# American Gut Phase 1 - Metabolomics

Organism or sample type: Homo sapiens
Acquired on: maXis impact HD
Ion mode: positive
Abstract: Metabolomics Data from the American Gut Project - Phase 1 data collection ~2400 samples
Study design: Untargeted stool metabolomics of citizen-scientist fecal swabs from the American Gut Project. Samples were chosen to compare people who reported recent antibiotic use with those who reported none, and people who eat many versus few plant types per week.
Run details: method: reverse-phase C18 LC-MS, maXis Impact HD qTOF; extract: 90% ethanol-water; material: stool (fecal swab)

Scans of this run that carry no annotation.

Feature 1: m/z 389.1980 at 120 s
81.0326 : 56, 120.0829 : 62, 132.1007 : 53, 148.0423 : 56, 148.0600 : 51,
157.0765 : 51, 159.0443 : 51, 182.0615 : 71, 191.8871 : 56, 211.1199 : 58,
234.1518 : 62, 258.1137 : 56, 284.0647 : 60, 325.1178 : 58, 369.1610 : 65,
373.1465 : 65, 387.1058 : 75, 387.1701 : 100

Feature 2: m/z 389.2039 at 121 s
86.0932 : 11, 120.0787 : 8, 121.0235 : 8, 187.0707 : 12, 193.0076 : 8,
201.1271 : 8, 208.0991 : 8, 227.0018 : 8, 272.1301 : 8, 283.1091 : 8,
297.0864 : 12, 306.0751 : 8, 373.2078 : 8, 374.1279 : 9, 379.1021 : 9,
387.1742 : 14, 387.2881 : 10, 389.2012 : 100

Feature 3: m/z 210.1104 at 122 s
96.0421 : 11, 107.0846 : 4, 109.1034 : 7, 113.9545 : 5, 120.0766 : 5,
125.0238 : 5, 135.0924 : 7, 146.9879 : 6, 148.0736 : 7, 149.0194 : 5,
154.1233 : 7, 163.1242 : 6, 169.0025 : 5, 196.0536 : 5, 196.1192 : 6,
198.1338 : 8, 200.1221 : 6, 210.1100 : 100

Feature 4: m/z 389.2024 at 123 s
111.0535 : 7, 137.0712 : 9, 159.0908 : 7, 171.0684 : 6, 184.0065 : 7,
186.1601 : 10, 188.9922 : 9, 201.0651 : 7, 211.0999 : 7, 339.1674 : 6,
343.1967 : 6, 356.1497 : 6, 362.0170 : 8, 362.9529 : 8, 387.0589 : 7,
387.1516 : 13, 387.1795 : 16, 389.1992 : 100

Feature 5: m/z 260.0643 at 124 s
86.0649 : 32, 119.0468 : 16, 131.9684 : 20, 169.1124 : 26, 170.0706 : 16,
174.0746 : 19, 187.0778 : 21, 189.0675 : 19, 195.0641 : 19, 203.8802 : 17,
207.0792 : 22, 214.0625 : 100, 232.0709 : 19, 242.0555 : 30, 242.0926 : 17,
245.0589 : 21, 255.0979 : 25, 260.0630 : 71

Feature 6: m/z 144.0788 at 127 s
97.0051 : 10, 125.0956 : 11, 127.0740 : 17, 128.0522 : 7, 144.0801 : 100

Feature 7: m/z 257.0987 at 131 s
86.0968 : 10, 89.0555 : 12, 97.0285 : 9, 97.0579 : 11, 114.0877 : 15,
128.1074 : 10, 134.0689 : 11, 140.0958 : 11, 154.1600 : 15, 157.0726 : 12,
158.1094 : 10, 205.0173 : 18, 217.0477 : 8, 235.0383 : 10, 239.1325 : 12,
253.0534 : 10, 255.0963 : 13, 257.0969 : 100

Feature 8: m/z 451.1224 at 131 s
127.0356 : 15, 136.0741 : 15, 159.0672 : 11, 184.0979 : 9, 187.0634 : 8,
267.1202 : 10, 278.1288 : 9, 331.1757 : 8, 334.0874 : 12, 349.1389 : 8,
351.1748 : 13, 386.2131 : 12, 414.4845 : 10, 418.1344 : 10, 434.1369 : 9,
449.1951 : 15, 449.2519 : 9, 451.1220 : 100

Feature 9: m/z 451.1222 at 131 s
132.0978 : 8, 143.1210 : 10, 174.0985 : 12, 176.0777 : 8, 278.9501 : 9,
286.1847 : 11, 308.0823 : 8, 312.1710 : 12, 314.1775 : 8, 321.1245 : 12,
338.1358 : 9, 358.1244 : 10, 379.1650 : 8, 433.1931 : 8, 435.1610 : 9,
449.0943 : 10, 449.1944 : 13, 451.1212 : 100

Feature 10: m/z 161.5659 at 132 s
100.0282 : 13, 104.0305 : 28, 113.0324 : 10, 117.0148 : 19, 124.9907 : 21,
126.0435 : 100, 130.0432 : 15, 133.0168 : 9, 133.0604 : 10, 135.0500 : 14,
139.0521 : 70, 147.0485 : 12, 147.1207 : 7, 148.0564 : 52, 153.0172 : 17

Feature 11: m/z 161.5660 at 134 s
88.9206 : 16, 106.0241 : 18, 113.9565 : 9, 114.0336 : 11, 114.9914 : 11,
119.0008 : 12, 122.0376 : 13, 124.9902 : 16, 126.0432 : 15, 127.0469 : 27,
137.0876 : 10, 137.9842 : 16, 139.0511 : 100, 139.1762 : 11, 145.0164 : 14,
146.0223 : 17, 148.0575 : 68

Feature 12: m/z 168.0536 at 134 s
81.0311 : 4, 84.9591 : 3, 97.0682 : 4, 114.9685 : 3, 115.0042 : 3,
139.0520 : 14, 140.1044 : 3, 146.0417 : 3, 148.0580 : 13, 155.0463 : 5,
158.9941 : 3, 163.0284 : 4, 168.0542 : 100

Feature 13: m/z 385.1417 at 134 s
173.0920 : 18, 181.0882 : 43, 190.0598 : 14, 194.0367 : 23, 195.0477 : 13,
196.0572 : 23, 206.0934 : 18, 221.0648 : 15, 222.1261 : 18, 225.0553 : 14,
227.0824 : 25, 237.0582 : 68, 271.0869 : 14, 297.1537 : 38, 314.1028 : 33,
326.1033 : 35, 370.1744 : 27, 385.1440 : 100

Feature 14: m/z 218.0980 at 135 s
102.9731 : 10, 109.0642 : 10, 110.9736 : 11, 122.0394 : 29, 143.0022 : 15,
152.0618 : 30, 161.0626 : 93, 165.0050 : 16, 170.0684 : 100, 170.7948 : 13,
171.0342 : 20, 179.0551 : 18, 189.0392 : 18, 190.0770 : 10, 195.0616 : 9,
201.0295 : 8, 201.0723 : 11, 207.0524 : 28

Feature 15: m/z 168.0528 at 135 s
84.9581 : 12, 114.9685 : 6, 117.0414 : 7, 139.0497 : 11, 143.0012 : 4,
144.9572 : 5, 146.0407 : 6, 148.0574 : 12, 151.0983 : 7, 152.0284 : 4,
168.0535 : 100

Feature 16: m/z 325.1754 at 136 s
83.0467 : 6, 128.0603 : 5, 145.1094 : 5, 177.0458 : 5, 181.0950 : 6,
189.1005 : 13, 190.0815 : 6, 207.1106 : 26, 208.0906 : 12, 208.1139 : 9,
221.1144 : 7, 265.1203 : 7, 280.1668 : 17, 294.0688 : 6, 295.0887 : 6,
305.1573 : 6, 307.0996 : 7, 325.1764 : 100

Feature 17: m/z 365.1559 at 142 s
183.0780 : 1, 305.1530 : 8, 319.1343 : 2, 363.1615 : 100, 363.2392 : 1,
365.1574 : 58

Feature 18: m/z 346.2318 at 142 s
87.0432 : 1, 89.0585 : 44, 90.0612 : 3, 133.0846 : 40, 134.0882 : 4,
177.1112 : 19, 178.1138 : 2, 183.0775 : 1, 195.1214 : 1, 221.1388 : 4,
239.1468 : 3, 265.1628 : 1, 283.1726 : 3, 327.2004 : 100, 328.2035 : 31,
329.2056 : 5, 344.2278 : 6

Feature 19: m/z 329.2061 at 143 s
87.0423 : 2, 89.0586 : 96, 90.0615 : 6, 91.0739 : 2, 107.0691 : 2,
131.0685 : 2, 133.0846 : 100, 134.0888 : 9, 135.0919 : 2, 177.1114 : 43,
178.1140 : 5, 195.1231 : 2, 221.1376 : 9, 239.1492 : 8, 283.1730 : 8,
309.1942 : 2, 327.2002 : 88, 329.2065 : 3

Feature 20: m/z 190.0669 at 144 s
84.0786 : 6, 96.0805 : 6, 126.0423 : 17, 126.9702 : 5, 128.0502 : 9,
132.0299 : 6, 132.0428 : 6, 139.0496 : 16, 146.0583 : 6, 148.0534 : 15,
155.0427 : 7, 160.0474 : 5, 161.0634 : 19, 164.1507 : 5, 167.9728 : 6,
174.9981 : 5, 181.0544 : 5, 190.0676 : 100

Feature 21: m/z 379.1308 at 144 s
108.0777 : 4, 178.0439 : 4, 207.0507 : 3, 222.1243 : 3, 265.0562 : 3,
265.0914 : 5, 275.1075 : 4, 291.1119 : 5, 317.1574 : 3, 319.1355 : 13,
320.1408 : 5, 321.1286 : 11, 346.9925 : 4, 354.3821 : 4, 358.9904 : 4,
377.0920 : 6, 377.1406 : 100, 379.1348 : 49

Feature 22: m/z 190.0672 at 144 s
88.9917 : 3, 118.9989 : 8, 124.0710 : 4, 126.0464 : 7, 134.9448 : 6,
135.0364 : 6, 137.0167 : 6, 139.0493 : 8, 142.0365 : 5, 142.9986 : 5,
146.0607 : 4, 157.0653 : 5, 159.0542 : 7, 161.0650 : 18, 162.0882 : 3,
167.9738 : 15, 179.0046 : 6, 190.0687 : 100

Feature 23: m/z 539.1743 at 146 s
137.0583 : 4, 146.0775 : 5, 156.0977 : 5, 202.0850 : 5, 279.0596 : 4,
303.0943 : 5, 312.0934 : 4, 318.2054 : 5, 419.2243 : 6, 439.2364 : 4,
443.6773 : 4, 444.1378 : 6, 504.7705 : 4, 530.6554 : 5, 536.1505 : 4,
537.2117 : 5, 537.2584 : 5, 539.1718 : 100

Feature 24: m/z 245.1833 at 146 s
86.0944 : 100, 87.0940 : 6, 117.0549 : 6, 130.0867 : 8, 132.0986 : 5,
142.0830 : 5, 156.1021 : 4, 168.0774 : 5, 172.1167 : 6, 176.0716 : 5,
189.0689 : 5, 198.0892 : 5, 198.1274 : 5, 200.0674 : 6, 217.1907 : 5,
219.1485 : 6, 227.0832 : 26, 245.1837 : 48

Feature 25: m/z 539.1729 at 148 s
110.0111 : 5, 140.0709 : 9, 161.1039 : 5, 163.9111 : 6, 167.0381 : 6,
191.9955 : 7, 231.1127 : 7, 299.1676 : 6, 419.2230 : 26, 420.2263 : 8,
440.2578 : 7, 458.1944 : 6, 462.2455 : 6, 482.1709 : 5, 521.2435 : 11,
523.2602 : 7, 537.2134 : 11, 539.1751 : 100

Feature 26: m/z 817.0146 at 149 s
121.0046 : 4, 163.0137 : 5, 198.9957 : 3, 221.0173 : 6, 238.9828 : 10,
240.9839 : 6, 317.9976 : 5, 326.9465 : 4, 416.1336 : 4, 416.9908 : 7,
417.1203 : 5, 419.0027 : 100, 420.0039 : 16, 420.9998 : 83, 422.0048 : 12,
422.9982 : 15, 475.1961 : 3, 530.3305 : 4

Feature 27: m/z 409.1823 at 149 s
102.0511 : 1, 193.1032 : 1, 193.9774 : 1, 198.9937 : 2, 200.9858 : 1,
213.0759 : 1, 265.1292 : 1, 275.1105 : 1, 306.1577 : 2, 318.0974 : 1,
335.6719 : 1, 362.1214 : 1, 363.1620 : 2, 377.1407 : 1, 389.8071 : 1,
407.1241 : 2, 407.1892 : 100, 409.1821 : 72

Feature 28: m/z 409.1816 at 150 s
224.1694 : 1, 260.9426 : 1, 276.1420 : 1, 319.1359 : 1, 349.1837 : 8,
407.1885 : 100, 409.1828 : 88

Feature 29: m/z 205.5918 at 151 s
117.0374 : 6, 118.0457 : 4, 126.0449 : 9, 139.0519 : 13, 145.0164 : 40,
146.0196 : 6, 152.0601 : 5, 161.0106 : 7, 161.0640 : 68, 162.0662 : 12,
163.0265 : 34, 165.1087 : 4, 181.0359 : 7, 183.0469 : 7, 183.0782 : 100,
184.0829 : 10, 189.0446 : 15, 203.0258 : 5

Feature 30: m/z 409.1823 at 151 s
349.1814 : 8, 350.1879 : 2, 407.1885 : 100, 409.1834 : 24

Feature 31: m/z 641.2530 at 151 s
89.0588 : 13, 131.0672 : 1, 133.0844 : 26, 156.0090 : 18, 157.0102 : 2,
175.0973 : 1, 177.1112 : 9, 221.1391 : 2, 265.1635 : 2, 270.9985 : 1,
271.0324 : 14, 283.1730 : 2, 284.1824 : 1, 327.1998 : 2, 353.2091 : 2,
371.2271 : 100, 372.2305 : 23, 373.2292 : 3

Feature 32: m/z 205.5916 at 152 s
108.0435 : 5, 125.0325 : 6, 127.9673 : 6, 133.0964 : 6, 139.0489 : 15,
145.0164 : 32, 147.0511 : 6, 148.0549 : 12, 150.0276 : 6, 150.9767 : 6,
161.0629 : 100, 163.0270 : 13, 171.9809 : 7, 178.0725 : 6, 181.0370 : 12,
183.0767 : 96, 189.0402 : 15, 196.0788 : 7

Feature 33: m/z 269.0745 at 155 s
92.0445 : 15, 105.0677 : 6, 108.0432 : 22, 116.0228 : 7, 127.0790 : 7,
130.0301 : 9, 144.0827 : 9, 146.0314 : 5, 156.0100 : 100, 164.0498 : 12,
165.0737 : 6, 177.0197 : 8, 177.0396 : 8, 186.0446 : 29, 204.0548 : 6,
211.1095 : 6, 241.0130 : 6, 256.0963 : 5

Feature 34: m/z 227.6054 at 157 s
120.0384 : 4, 139.0511 : 11, 145.0144 : 25, 148.0544 : 4, 154.0202 : 5,
161.0641 : 60, 163.0262 : 38, 165.1296 : 5, 174.0710 : 8, 183.0796 : 39,
189.0406 : 27, 197.9827 : 5, 205.0901 : 100, 206.0905 : 7, 207.0522 : 40,
207.0902 : 6, 225.0630 : 16, 226.0703 : 4

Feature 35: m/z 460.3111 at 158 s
89.0602 : 5, 132.0699 : 2, 133.0844 : 7, 135.1035 : 3, 177.1097 : 11,
193.0634 : 3, 194.0753 : 3, 221.1331 : 5, 227.0968 : 4, 278.1028 : 2,
309.1942 : 3, 334.0239 : 2, 347.0290 : 3, 415.2525 : 43, 416.2572 : 9,
439.2052 : 4, 458.2258 : 3, 460.3110 : 100

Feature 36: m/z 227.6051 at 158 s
126.0438 : 5, 139.0504 : 16, 145.0177 : 10, 161.0638 : 41, 163.0262 : 11,
183.0777 : 24, 189.0409 : 13, 190.0459 : 4, 205.0899 : 100, 207.0522 : 37,
225.0728 : 4

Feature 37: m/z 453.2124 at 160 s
393.2073 : 13, 394.2104 : 2, 451.2137 : 100, 453.2141 : 7

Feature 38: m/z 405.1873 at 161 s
166.0619 : 4, 170.0888 : 4, 197.1038 : 7, 200.0650 : 4, 211.0051 : 5,
231.0275 : 4, 235.1725 : 4, 244.0866 : 4, 251.0820 : 4, 264.1474 : 4,
298.2176 : 4, 303.0457 : 6, 309.1392 : 4, 325.1895 : 5, 343.1371 : 7,
343.1678 : 5, 403.1789 : 5, 405.1870 : 100

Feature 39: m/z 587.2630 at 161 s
155.0701 : 51, 166.0967 : 100, 172.0755 : 33, 227.1187 : 37, 251.0548 : 33,
254.0909 : 34, 258.1374 : 35, 302.1262 : 35, 349.0757 : 40, 415.1693 : 36,
417.2599 : 38, 472.2537 : 36, 496.2273 : 35, 524.6604 : 38, 544.2385 : 57,
569.2567 : 63, 570.2603 : 73, 572.2334 : 43

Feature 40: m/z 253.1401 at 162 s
87.0329 : 11, 137.1000 : 8, 147.1147 : 8, 152.0321 : 7, 172.0215 : 6,
179.0350 : 8, 188.0761 : 9, 189.0348 : 8, 189.0791 : 6, 195.0998 : 6,
218.1001 : 13, 229.0666 : 9, 229.0870 : 10, 231.0531 : 11, 232.0942 : 7,
239.0985 : 7, 250.1103 : 7, 253.1383 : 100

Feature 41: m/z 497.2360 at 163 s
116.0695 : 1, 129.1028 : 1, 152.9686 : 1, 173.0150 : 1, 195.1848 : 1,
222.9362 : 1, 235.0471 : 1, 239.1597 : 1, 246.1402 : 1, 253.1400 : 1,
265.1040 : 5, 265.1768 : 1, 266.1137 : 2, 291.1270 : 1, 302.1413 : 1,
392.0289 : 1, 495.2404 : 53, 497.2357 : 100

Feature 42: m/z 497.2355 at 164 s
81.0344 : 1, 217.1495 : 1, 249.1170 : 1, 265.1010 : 1, 322.0224 : 1,
324.1010 : 1, 329.1578 : 1, 375.9263 : 1, 409.1793 : 1, 435.1537 : 1,
442.1083 : 1, 459.2625 : 1, 494.2033 : 1, 494.2499 : 1, 494.8152 : 1,
495.0553 : 1, 495.2411 : 46, 497.2345 : 100

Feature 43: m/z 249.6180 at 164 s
89.0593 : 9, 139.0506 : 9, 145.0173 : 14, 161.0650 : 31, 163.0271 : 11,
174.0621 : 4, 174.0747 : 5, 181.0378 : 6, 183.0779 : 31, 189.0432 : 24,
196.0847 : 4, 205.0904 : 41, 207.0525 : 30, 208.0547 : 5, 218.0976 : 8,
227.1036 : 100, 231.0480 : 4, 233.0699 : 30

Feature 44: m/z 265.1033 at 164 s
84.0432 : 7, 109.0602 : 7, 116.0559 : 10, 131.0835 : 6, 133.0342 : 6,
133.0817 : 5, 138.1030 : 5, 151.1131 : 6, 204.0900 : 5, 219.0752 : 6,
221.1316 : 11, 231.0556 : 6, 235.0869 : 6, 244.1786 : 5, 247.1109 : 5,
249.1829 : 6, 263.0177 : 5, 265.1049 : 100

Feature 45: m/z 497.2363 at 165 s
437.2348 : 8, 438.2366 : 2, 495.2407 : 100, 497.2358 : 41

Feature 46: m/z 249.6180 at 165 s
89.0579 : 10, 126.0427 : 5, 139.0527 : 6, 145.0148 : 22, 161.0639 : 40,
163.0260 : 21, 166.0880 : 4, 174.0713 : 9, 181.0381 : 14, 183.0800 : 22,
189.0424 : 12, 196.0778 : 5, 205.0895 : 33, 207.0537 : 37, 225.0629 : 8,
227.1033 : 100, 233.0679 : 24, 240.1087 : 5

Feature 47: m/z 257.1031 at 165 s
89.0577 : 13, 147.0360 : 44, 160.0457 : 45, 160.9858 : 10, 161.0482 : 10,
161.0634 : 13, 168.0575 : 14, 178.9996 : 16, 181.0590 : 15, 182.0620 : 18,
183.0750 : 14, 200.0690 : 10, 204.0648 : 21, 205.0169 : 13, 235.0878 : 21,
248.0372 : 15, 249.0385 : 10, 257.1039 : 100

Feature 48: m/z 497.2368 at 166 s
437.2346 : 11, 438.2390 : 2, 495.2409 : 100, 497.2375 : 16

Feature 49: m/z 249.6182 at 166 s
126.0413 : 11, 139.0007 : 17, 139.0511 : 12, 145.0144 : 21, 157.0169 : 10,
161.0410 : 9, 161.0642 : 35, 163.0256 : 20, 174.0689 : 21, 183.0758 : 48,
188.0309 : 11, 189.0416 : 35, 196.9936 : 13, 205.0896 : 79, 207.0529 : 45,
218.0936 : 13, 227.1062 : 100, 233.0730 : 45

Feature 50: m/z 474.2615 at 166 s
87.0427 : 2, 89.0585 : 32, 103.0372 : 6, 133.0846 : 37, 134.0880 : 1,
147.0629 : 1, 175.0956 : 2, 177.1114 : 18, 221.1357 : 5, 265.1642 : 4,
283.1740 : 1, 309.1895 : 3, 371.2254 : 3, 415.2553 : 3, 441.2639 : 1,
459.2795 : 100, 460.2824 : 13, 474.2635 : 2

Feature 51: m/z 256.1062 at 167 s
89.0608 : 12, 115.9491 : 7, 132.0640 : 7, 137.0349 : 7, 147.0404 : 7,
152.0572 : 10, 159.0460 : 8, 160.0495 : 9, 161.0606 : 24, 166.0788 : 7,
175.0993 : 7, 205.0116 : 8, 205.0786 : 9, 207.0555 : 10, 217.9968 : 10,
227.1012 : 11, 235.0848 : 14, 256.1064 : 100

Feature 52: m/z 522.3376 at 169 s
87.0433 : 3, 89.0586 : 43, 90.0621 : 2, 131.0696 : 2, 133.0849 : 46,
134.0883 : 4, 177.1113 : 22, 178.1154 : 2, 221.1382 : 6, 265.1637 : 4,
309.1912 : 3, 415.2527 : 2, 459.2802 : 3, 503.3062 : 100, 504.3094 : 22,
505.3131 : 5, 520.3331 : 85, 522.3383 : 5

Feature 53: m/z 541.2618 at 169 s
125.0625 : 1, 129.0838 : 1, 206.1240 : 1, 239.0602 : 1, 309.1037 : 1,
337.1196 : 1, 339.1805 : 1, 345.1336 : 1, 364.7452 : 1, 373.1359 : 1,
428.0897 : 1, 471.5609 : 1, 472.1279 : 1, 495.2328 : 1, 532.8965 : 1,
539.1894 : 1, 539.2688 : 43, 541.2614 : 100

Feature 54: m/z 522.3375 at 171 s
87.0429 : 3, 89.0586 : 46, 90.0624 : 2, 131.0684 : 2, 133.0848 : 49,
134.0879 : 3, 177.1108 : 20, 178.1144 : 2, 221.1368 : 8, 265.1645 : 4,
309.1888 : 3, 415.2527 : 2, 459.2791 : 3, 503.3056 : 100, 504.3090 : 20,
505.3101 : 4, 520.3320 : 89, 522.3394 : 5

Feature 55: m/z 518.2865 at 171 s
87.0432 : 2, 89.0586 : 37, 103.0376 : 4, 131.0700 : 2, 133.0846 : 38,
134.0885 : 2, 175.0964 : 2, 177.1111 : 21, 221.1381 : 5, 265.1629 : 3,
283.1736 : 1, 309.1899 : 3, 327.2027 : 1, 353.2146 : 2, 415.2534 : 3,
459.2799 : 2, 503.3056 : 100, 504.3092 : 15

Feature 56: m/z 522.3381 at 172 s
87.0430 : 2, 89.0587 : 41, 131.0692 : 2, 133.0849 : 43, 134.0878 : 3,
177.1114 : 23, 178.1143 : 2, 221.1372 : 7, 265.1643 : 4, 309.1905 : 3,
353.2161 : 2, 415.2527 : 2, 459.2781 : 3, 503.3059 : 100, 504.3093 : 23,
505.3114 : 6, 520.3326 : 95, 522.3367 : 5

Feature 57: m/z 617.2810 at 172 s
227.9245 : 9, 245.9407 : 9, 247.9339 : 10, 267.9379 : 11, 269.9338 : 9,
274.9313 : 12, 289.9436 : 15, 329.9554 : 13, 331.9523 : 24, 351.9607 : 14,
413.9755 : 17, 415.9706 : 10, 477.9940 : 16, 540.0047 : 27, 558.0207 : 12,
599.2759 : 11, 615.2635 : 21, 617.2785 : 100

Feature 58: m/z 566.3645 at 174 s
87.0432 : 4, 89.0587 : 31, 90.0626 : 2, 131.0683 : 3, 133.0846 : 37,
134.0877 : 3, 175.0941 : 1, 177.1110 : 16, 178.1147 : 2, 221.1372 : 5,
265.1615 : 3, 353.2181 : 2, 503.3052 : 3, 547.3315 : 66, 548.3342 : 16,
549.3378 : 4, 564.3589 : 100, 566.3670 : 6

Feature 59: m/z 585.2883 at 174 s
143.1207 : 1, 161.1034 : 1, 223.1088 : 1, 240.0504 : 1, 253.0950 : 2,
293.1468 : 1, 297.1158 : 2, 311.1824 : 1, 323.8483 : 1, 325.1068 : 1,
348.1802 : 1, 363.1254 : 1, 388.2509 : 1, 420.3551 : 1, 459.1313 : 1,
540.2693 : 2, 583.2950 : 35, 585.2888 : 100

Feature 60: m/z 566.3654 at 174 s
87.0433 : 2, 89.0584 : 23, 131.0681 : 1, 133.0847 : 27, 134.0878 : 2,
175.0950 : 1, 177.1110 : 13, 221.1368 : 4, 265.1629 : 3, 309.1895 : 2,
353.2171 : 2, 459.2790 : 1, 503.3029 : 2, 547.3319 : 65, 548.3345 : 16,
549.3391 : 3, 564.3585 : 100, 566.3653 : 6
